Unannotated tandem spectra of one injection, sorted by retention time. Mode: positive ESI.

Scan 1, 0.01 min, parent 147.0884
119.0611 15
131.0598 50
132.0687 100
133.0704 12

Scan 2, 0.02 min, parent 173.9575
47.9151 5
71.9907 5
74.9205 5
81.0018 5
91.0974 4
92.0489 5
97.8597 5
98.9733 15
107.0873 4
114.9536 6
116.9691 4
119.0647 11
126.9662 5
131.0609 33
132.0684 100
132.9577 13
132.9850 6
133.0730 25
133.9568 4
141.9959 4
142.9511 9
145.0332 5
145.0749 11
146.0819 6
146.0904 11
150.9731 9
157.0750 4
159.1027 4

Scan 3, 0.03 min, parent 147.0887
92.0484 4
102.8557 4
104.0476 7
119.0611 15
122.0581 4
131.0601 41
132.0688 100
133.0715 8
147.0919 37

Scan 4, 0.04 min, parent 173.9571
46.9712 5
52.0451 4
92.0565 6
94.9563 6
98.9773 5
114.9455 4
116.9003 5
119.0580 8
131.0616 30
131.8797 6
132.0684 100
133.0751 9
142.9512 11
145.0768 22
146.0829 8
147.0890 4
157.0725 5
158.0735 4

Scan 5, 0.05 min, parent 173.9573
92.0489 4
98.9745 4
105.0725 5
112.9969 5
119.0634 7
131.0628 17
131.0952 6
132.0686 100
132.9185 4
132.9583 5
133.0760 8
145.0753 14
146.0822 11
158.9874 5

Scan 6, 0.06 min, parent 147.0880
92.0451 5
131.0604 33
132.0680 100
133.0779 8
147.0915 47

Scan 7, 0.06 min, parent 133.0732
92.0510 16
118.0644 12
118.9040 8
131.0631 9
133.0752 100

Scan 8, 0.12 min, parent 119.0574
46.8650 9
66.1398 13
87.5603 13
92.0533 15
92.2723 5
95.6241 8
119.0611 100

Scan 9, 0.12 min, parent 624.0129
477.9894 7
540.0065 11
622.0289 100

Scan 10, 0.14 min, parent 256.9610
63.9521 12
98.9754 34
109.0638 12
111.9801 12
114.9495 30
116.9885 14
129.9707 11
131.0863 11
131.9516 42
132.9589 100
139.0846 10
142.9521 40
144.9735 13
150.9682 24
153.0243 9
153.9778 12
154.9862 10
155.9500 11
155.9774 44
158.9508 12
159.9367 10
159.9996 9
163.1339 9
165.1031 11
168.9865 9
172.1053 10
173.9638 35
174.9678 9
189.9757 12
191.9759 34
192.9722 11
193.9957 11
197.9181 10
214.9248 13
220.9515 10
241.0018 12

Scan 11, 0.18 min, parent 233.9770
98.9744 13
112.9544 11
113.9669 12
114.9499 12
115.0266 12
130.9633 10
131.9581 14
132.9590 100
142.9560 52
143.9457 12
147.0809 13
149.9628 9
150.9719 12
151.9732 6
152.9824 13
156.9498 10
158.9348 11
166.9761 13
173.9591 12
181.9896 12
187.1168 13
191.9709 9
193.9540 11
200.1452 6
210.0060 10

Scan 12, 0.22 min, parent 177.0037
56.9985 5
69.0070 4
82.9971 7
98.9752 100
99.9807 6
101.0073 9
101.0306 5
116.9831 15
117.9799 5
118.9884 6
119.0588 15
120.0255 5
121.0342 5
130.8335 5
131.0640 33
132.0685 64
133.0707 10
134.0833 6
143.0166 6
143.9790 4
145.0773 13
146.0784 5
156.1070 4
159.0943 14
160.9819 4
162.0838 6
175.1262 39

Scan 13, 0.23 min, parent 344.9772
98.9789 10
99.9781 5
102.9647 6
104.9917 100
123.9814 6
172.9437 5
176.9415 5
180.8941 4
180.9764 22
183.0062 8
198.9962 6
199.9961 5
216.9644 4
218.9725 6
219.0297 5
220.0184 5
220.9396 5
225.0126 7
228.0093 4
242.9474 5
242.9963 5
243.0026 5
243.0176 4
244.0218 5
253.9896 8
261.0340 9
262.0639 5
262.9827 32
263.0300 10
266.0745 5
275.1319 5
277.0105 6
282.9926 5
285.0086 5
304.9094 6
338.9677 5

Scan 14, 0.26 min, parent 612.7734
164.9209 34
186.9945 8
246.9305 4
306.8528 100
308.8475 11
364.8082 9
366.8026 8
366.8589 9
388.8584 9
446.8110 7
448.7843 87
449.7860 4
450.7775 13
530.7936 10
531.7749 7
532.7968 6

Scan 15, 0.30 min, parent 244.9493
63.0567 7
78.9479 10
101.0089 24
102.9735 12
104.8948 6
104.9926 10
106.9640 7
112.0454 11
113.9309 7
119.0172 8
126.0232 12
137.0425 11
143.0217 19
144.9257 11
146.9315 13
160.9368 8
161.0322 13
164.9216 100
167.1690 5
179.0399 8
179.8953 7
180.0420 6
198.9941 10
210.9437 5

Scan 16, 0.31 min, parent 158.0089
97.9857 7
98.9741 100
99.9822 6
100.0837 5
116.9832 13
128.0939 7
132.0661 12
134.9440 6
135.0008 8

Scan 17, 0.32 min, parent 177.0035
61.9359 15
64.8988 13
70.0269 10
92.0511 14
93.9304 10
97.9903 12
98.9740 100
115.9607 10
116.9285 14
116.9854 24
119.0388 11
119.0602 11
119.9693 10
128.9008 9
131.0622 44
131.1024 14
132.0677 99
133.0726 48
133.9755 13
137.0005 9
142.0389 12
143.0361 11
145.0745 23
146.0829 13
147.0885 11
154.0027 10
159.1048 12
175.0583 11
175.1261 84

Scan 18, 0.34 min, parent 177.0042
54.9041 10
97.9878 9
98.9754 28
99.9758 9
102.0387 5
113.0412 9
116.0784 11
116.9843 10
117.0445 7
119.9996 8
120.0693 8
124.0280 8
124.0967 10
129.9096 8
131.0622 20
132.0679 100
133.0741 14
134.0675 4
135.9970 9
140.1020 12
143.0930 7
145.0786 25
146.0844 5
158.0738 9
159.0679 9
159.0854 16
162.1019 6
175.0397 10
175.1252 49
177.0052 7

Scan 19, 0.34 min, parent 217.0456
58.9672 8
89.9321 7
95.0534 7
97.9915 9
97.9967 8
98.9749 100
100.0597 8
109.0140 7
115.9627 8
115.9863 9
116.9895 23
117.9974 9
122.0187 9
122.9717 9
130.9407 11
131.9758 9
132.9563 19
134.9115 8
136.9238 10
141.0567 9
141.1014 8
142.0372 8
142.9644 10
145.0742 8
154.9937 12
155.9955 8
157.0005 10
158.0157 16
158.0888 8
163.0857 8
172.1524 10
173.9536 8
174.9765 10
176.0291 8
192.8757 9
215.1436 12

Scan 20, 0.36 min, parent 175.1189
58.0044 7
97.9923 8
98.9527 6
98.9738 19
99.9821 6
100.0726 8
102.9708 8
107.0607 7
114.0901 9
119.0588 8
120.0606 7
123.0577 10
125.0221 7
126.9775 7
130.9292 8
131.0576 28
131.0813 8
132.0680 100
133.0728 13
134.0789 8
145.0798 32
146.0822 7
150.9845 6
151.0627 6
156.1395 6
158.0801 6
158.9274 6
159.0968 29
160.0751 8
160.0952 8

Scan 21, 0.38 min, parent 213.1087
119.0604 7
131.0607 5
132.0694 15
145.0777 7
159.0924 5
168.0696 7
169.0776 48
170.0749 10
171.0811 5
179.0615 9
181.0660 6
184.0884 5
186.1043 8
194.0724 5
195.0800 7
196.0892 100
197.0929 20
198.0963 7
211.1000 16

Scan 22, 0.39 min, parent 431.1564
96.0643 5
98.0351 5
109.0315 5
109.0825 5
112.0454 5
131.0561 5
132.0695 5
145.0574 5
147.0506 9
149.0070 5
155.0259 5
161.0725 35
162.0788 11
164.9245 5
178.9763 5
180.1568 5
187.0871 10
191.0854 9
191.1122 9
198.0774 5
202.9968 5
204.9252 5
215.0844 14
227.0257 5
227.1066 5
228.0365 5
233.0943 13
238.0015 5
247.0374 6
251.1029 39
252.1056 18
269.1150 100
270.1180 22
271.1242 9
299.0491 6
397.1739 5

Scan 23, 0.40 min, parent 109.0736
47.9372 12
52.9472 9
76.9883 11
92.0488 100
93.0555 31
94.0603 20
106.0651 9
107.0595 9
109.0745 39

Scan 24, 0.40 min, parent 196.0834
46.0665 12
92.0482 14
98.9801 12
109.0763 35
110.0755 11
110.9724 11
111.8582 12
114.9478 10
117.0037 11
130.0525 11
132.9637 13
134.9390 10
135.0349 12
136.0921 13
136.9215 12
137.0824 14
138.1310 14
138.9511 13
139.0378 14
139.1340 11
142.0738 15
144.0676 14
150.0039 12
152.0445 11
153.0051 11
153.0687 10
153.9680 12
154.0840 12
169.0751 100
170.0818 15
171.0075 11
171.0661 14
179.0646 23
180.0631 11
181.0759 22
194.1172 13

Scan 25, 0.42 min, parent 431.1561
97.0297 4
127.0404 5
145.0790 4
161.0719 52
162.0804 10
187.0871 7
191.0843 9
197.0702 5
215.0838 10
233.0935 9
251.1039 40
252.1096 5
269.1164 100
270.1184 20

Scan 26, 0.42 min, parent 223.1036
92.0473 5
118.0526 7
119.0586 8
131.0604 56
132.0690 88
133.0770 31
143.0029 5
145.0770 100
146.0789 9
156.0696 7
157.0754 33
158.0854 22
159.0616 7
159.0927 95
160.0953 9
161.0721 34
169.0773 24
174.0808 4
175.0891 39
176.0910 4
187.0883 70
188.0916 7
205.0989 69

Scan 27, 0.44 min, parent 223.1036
46.0625 7
92.0480 10
101.0069 7
102.9589 7
104.0529 16
107.0608 8
115.0503 7
118.0504 8
119.0367 7
119.0658 9
129.0431 8
131.0616 59
132.0695 100
133.0740 31
139.0309 7
144.0666 7
145.0764 62
147.0788 8
156.0627 11
157.0751 60
158.0811 21
158.1164 8
159.0592 15
159.0925 93
160.0964 21
161.0718 47
168.8136 7
169.0744 31
175.0879 79
176.0897 11
187.0897 91
188.0906 15
205.1007 28
206.1002 10

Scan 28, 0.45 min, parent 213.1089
107.0588 9
119.0668 7
121.0695 7
124.0813 9
131.0634 10
131.9805 8
132.0663 8
132.9563 14
133.0266 9
135.0272 9
136.9147 8
142.0603 9
154.0644 8
155.0634 8
156.0702 15
159.0731 8
159.0941 10
160.0829 8
167.0628 16
168.0694 15
169.0774 20
170.0730 14
179.0629 11
181.0572 8
182.0705 12
184.0867 14
184.1113 8
185.0989 9
186.1039 9
194.0745 14
195.0819 15
196.0888 100
196.9262 9
197.0881 18
198.1004 8
211.0976 32

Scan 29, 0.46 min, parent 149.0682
104.0499 21
131.0610 100
132.0663 12
147.0914 4

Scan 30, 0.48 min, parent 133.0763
92.0499 21
93.0541 2
118.0535 6
131.0615 4
133.0785 100

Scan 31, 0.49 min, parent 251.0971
48.0158 4
119.0613 26
133.0775 100
134.0785 14
161.0733 5
177.1114 4

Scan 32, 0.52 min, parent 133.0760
92.0499 17
93.0536 2
106.0653 1
118.0533 7
131.0622 4
133.0783 100

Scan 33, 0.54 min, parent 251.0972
93.8899 7
107.9619 9
110.0380 7
119.0592 10
125.0992 8
131.0602 23
131.9713 8
132.0689 27
133.0761 100
134.0801 19
137.0496 7
142.9629 8
145.0777 22
146.0748 6
157.0762 7
159.0546 10
161.0762 27
169.0757 8
170.0882 9
171.0920 11
173.0715 10
186.1093 7
186.9567 7
187.0867 33
189.1016 12
191.0843 24
192.0909 9
193.0885 6
197.0721 12
200.0555 8
203.0871 7
210.1101 7
215.0836 25
231.1462 7
233.0910 21
234.0956 7

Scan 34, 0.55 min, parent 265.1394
131.0614 4
133.0770 100
134.0790 14
135.0310 16
136.0627 13
152.0579 66
171.0948 5
227.1165 5

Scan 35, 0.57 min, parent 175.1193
46.0516 8
97.0254 6
98.9724 7
99.0773 6
102.9788 6
103.9984 5
104.0499 6
107.9100 7
118.9344 5
119.0583 13
120.0103 8
122.0624 8
130.0522 7
131.0634 30
131.8591 7
132.0690 100
132.9574 6
133.0675 5
133.1593 5
134.0758 7
138.9180 7
139.0329 5
142.9525 6
143.0714 6
145.0723 20
146.0775 12
150.9697 6
159.0909 20
159.1253 5

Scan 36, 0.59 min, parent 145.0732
74.0297 9
74.9428 6
79.0166 11
88.1249 8
92.0450 17
104.0530 8
113.0577 8
114.9730 7
118.0467 11
119.0589 12
128.0618 9
131.0638 38
132.0668 100
133.1729 6
143.0556 8
145.0742 28

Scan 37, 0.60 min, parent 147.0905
119.0611 17
131.0620 66
132.0703 100
133.0721 11
147.0939 65

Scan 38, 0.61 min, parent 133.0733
92.0461 5
92.0598 4
104.0487 19
131.0606 100
133.0751 37

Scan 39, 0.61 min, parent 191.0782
104.0486 7
131.0613 100
132.0663 13
145.0772 41
146.0791 6
173.0720 72
174.0758 7

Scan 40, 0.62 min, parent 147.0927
104.0488 5
119.0613 20
131.0624 73
132.0707 100
133.0725 17
147.0941 66

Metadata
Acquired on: impact
Material: sea spray aerosol
Extract: aerosol headspace collection
Method: injection 5 uL
Project: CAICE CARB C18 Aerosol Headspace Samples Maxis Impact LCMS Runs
